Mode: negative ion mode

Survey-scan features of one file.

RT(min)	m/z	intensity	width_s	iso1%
10.39	216.856	5.1e0	4	-
10.39	128.930	4.1e0	5	-
10.40	102.947	2.6e1	6	-
10.40	127.874	2.4e1	4	8
10.40	206.973	1.2e1	5	-
10.40	339.204	9.1e0	7	-
10.40	118.990	7.6e0	4	-
10.40	300.872	3.0e0	3	-
10.41	172.831	1.6e1	8	-
10.42	173.868	2.1e1	5	-
10.42	104.925	2.0e0	4	-
10.43	101.934	1.1e1	6	-
10.43	754.509	2.0e0	4	-
10.44	265.143	1.0e1	5	-
10.44	143.868	7.1e0	5	-
10.44	405.264	1.6e1	5	-
10.44	183.012	1.3e1	8	-
10.44	141.872	1.1e1	4	-
10.44	123.909	8.1e0	3	-
10.44	168.989	4.1e0	6	-
10.44	189.861	3.3e0	4	-
10.45	168.840	1.0e1	3	-
10.46	144.922	1.1e1	5	-
10.46	112.987	6.1e0	4	-
10.47	100.931	2.7e1	11	-
10.47	127.869	2.3e1	6	-
10.47	287.776	6.1e0	3	-
10.47	213.850	2.0e0	5	-
10.48	205.840	9.1e0	8	-
10.48	101.940	9.1e0	5	-
10.48	119.912	4.1e0	5	-
10.48	303.833	3.0e0	5	-
10.49	249.146	1.4e1	4	-
10.49	173.871	1.3e1	5	-
10.49	153.871	9.1e0	4	-
10.49	197.810	2.7e1	8	-
10.49	117.927	2.6e1	9	-
10.52	141.868	1.2e1	10	-
10.52	118.021	4.1e0	4	-
10.53	161.858	1.2e1	5	-
